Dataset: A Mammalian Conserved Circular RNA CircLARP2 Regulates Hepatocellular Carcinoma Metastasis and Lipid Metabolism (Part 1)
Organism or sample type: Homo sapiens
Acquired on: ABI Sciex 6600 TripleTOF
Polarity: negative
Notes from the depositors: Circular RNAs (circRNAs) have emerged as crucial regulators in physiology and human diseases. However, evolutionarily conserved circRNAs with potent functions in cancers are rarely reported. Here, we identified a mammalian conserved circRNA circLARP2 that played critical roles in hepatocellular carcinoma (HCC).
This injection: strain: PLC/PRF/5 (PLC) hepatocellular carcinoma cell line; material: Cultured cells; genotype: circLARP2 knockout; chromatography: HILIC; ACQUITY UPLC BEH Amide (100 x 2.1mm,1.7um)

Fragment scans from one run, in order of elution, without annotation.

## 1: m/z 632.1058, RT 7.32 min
strong (>30%): 628.050 384.988 410.975 614.065 387.999
medium (5-30%): 424.973 585.063 629.058 272.958 495.014 585.039 609.064 176.936 308.045 326.037 401.992 444.010 158.927

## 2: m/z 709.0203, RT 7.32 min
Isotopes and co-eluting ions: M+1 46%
strong (>30%): 709.017 384.979
medium (5-30%): 402.984
weak (<5%): 629.058

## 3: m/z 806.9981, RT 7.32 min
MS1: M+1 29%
strong (>30%): 402.993

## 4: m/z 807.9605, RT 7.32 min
strong (>30%): 402.993 403.992
weak (<5%): 482.959

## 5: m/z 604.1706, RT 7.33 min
strong (>30%): 402.987 384.977 563.059 158.925 282.035 380.008
medium (5-30%): 341.983 300.053 78.956 176.938 305.016 262.011 111.018 238.890 272.958 361.998 380.041 96.969

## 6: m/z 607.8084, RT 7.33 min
strong (>30%): 386.989 384.985 385.989 364.011 404.998 282.038
medium (5-30%): 284.045 362.000 402.990 325.030 158.927 283.044 323.030 78.958 363.009 404.000 272.956 302.052

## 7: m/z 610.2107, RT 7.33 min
strong (>30%): 608.080
medium (5-30%): 386.984 384.988 404.998 606.075 284.038 282.040
weak (<5%): 364.003 402.993 385.978

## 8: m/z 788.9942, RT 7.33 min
strong (>30%): 788.984 464.951
medium (5-30%): 384.988 709.017 691.009 402.996 629.051 482.971
weak (<5%): 691.039 272.961

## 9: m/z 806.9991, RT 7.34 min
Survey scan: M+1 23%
strong (>30%): 402.996

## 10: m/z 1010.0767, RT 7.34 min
strong (>30%): 606.075 402.993
weak (<5%): 807.008 607.069

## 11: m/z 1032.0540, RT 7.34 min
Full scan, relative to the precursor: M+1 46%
strong (>30%): 606.079 1032.058
medium (5-30%): 708.011 402.987 828.970
weak (<5%): 607.062

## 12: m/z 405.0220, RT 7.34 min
strong (>30%): 158.923 78.959 111.021 160.926 274.956 386.987
medium (5-30%): 80.964 272.958 113.023 307.015 305.019 325.025 96.969 112.025 273.967 292.973
weak (<5%): 176.932 100.038

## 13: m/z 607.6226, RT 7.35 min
strong (>30%): 606.069 384.985 386.987
medium (5-30%): 385.987 282.038 405.001 362.003 402.993 323.025 364.006 272.958 78.959 403.995 284.040 158.923 363.009 283.039 325.030

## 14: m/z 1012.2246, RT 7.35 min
strong (>30%): 608.077 1012.226
medium (5-30%): 607.069 606.076 386.987 384.980 385.981 402.999
weak (<5%): 362.003 282.040

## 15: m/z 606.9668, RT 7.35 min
strong (>30%): 385.984 384.980 403.995
medium (5-30%): 402.990 362.003 282.035 363.007 283.044 324.031 323.027 272.956 158.925 78.959 300.050 301.049
weak (<5%): 176.934 273.962

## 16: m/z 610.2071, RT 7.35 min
strong (>30%): 607.076
medium (5-30%): 385.989 384.991 402.996 282.038 404.004
weak (<5%): 283.039 362.003

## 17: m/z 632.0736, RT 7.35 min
strong (>30%): 632.075
medium (5-30%): 384.982 607.090 614.051 388.002 410.981 308.035 323.027 610.074
weak (<5%): 326.055 403.001 362.011 385.976 158.925 176.936 272.956 387.000 606.062

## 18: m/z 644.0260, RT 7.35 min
strong (>30%): 644.029 238.890
medium (5-30%): 601.012 417.973 510.995 632.082 607.062 384.977 528.995 607.107 240.897 459.974 494.046 614.062 632.036
weak (<5%): 78.962 239.904 282.035

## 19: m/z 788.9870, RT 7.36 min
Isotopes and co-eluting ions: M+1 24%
strong (>30%): 788.977 464.945
medium (5-30%): 384.982 691.010 402.987 482.968 629.051
weak (<5%): 709.021 403.007 465.954

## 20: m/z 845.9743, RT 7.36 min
strong (>30%): 238.890
medium (5-30%): 441.973 642.882 845.980 788.977 606.065
weak (<5%): 464.945

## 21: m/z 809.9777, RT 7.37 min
strong (>30%): 607.073 402.993 606.076 404.998 403.992
medium (5-30%): 406.006 527.110 238.891 384.985 526.107 807.592 486.117 385.990

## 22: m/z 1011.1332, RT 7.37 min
strong (>30%): 607.080 606.069
medium (5-30%): 402.993 807.992 608.077 810.166

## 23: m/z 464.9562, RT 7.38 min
strong (>30%): 158.923 384.983 272.954
medium (5-30%): 78.958 111.018 352.915 202.072 323.022 402.996 238.888 405.148 100.040 176.934
weak (<5%): 446.944 174.981

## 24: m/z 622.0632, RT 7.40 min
strong (>30%): 323.027 380.014
medium (5-30%): 622.058 324.036 402.999 535.034 297.001 384.983 604.065 282.043 158.925 298.005 404.001 78.958 96.970

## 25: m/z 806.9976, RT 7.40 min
strong (>30%): 402.993
medium (5-30%): 482.962
weak (<5%): 806.986

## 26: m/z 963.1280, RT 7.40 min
strong (>30%): 963.120
medium (5-30%): 634.066
weak (<5%): 402.996 657.082 635.054 945.100 960.070

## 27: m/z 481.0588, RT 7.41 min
strong (>30%): 111.021 134.048
medium (5-30%): 78.959 158.927 272.954 328.042 96.970 174.981 210.999 253.046 346.054 41.998
weak (<5%): 408.018 310.036

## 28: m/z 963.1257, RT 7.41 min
strong (>30%): 963.123
weak (<5%): 634.072 828.060 945.107 960.082 628.061 650.044 762.017

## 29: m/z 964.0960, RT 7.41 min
strong (>30%): 634.055 635.056 385.992 606.079 628.051 961.070 961.097
medium (5-30%): 606.096 608.056 634.026 829.051 946.105 961.149

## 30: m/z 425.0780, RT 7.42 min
strong (>30%): 78.960 105.999 134.050
medium (5-30%): 96.970 153.067 197.058 74.028 346.064 62.962 138.978 150.981 154.070 192.986 210.995 304.043
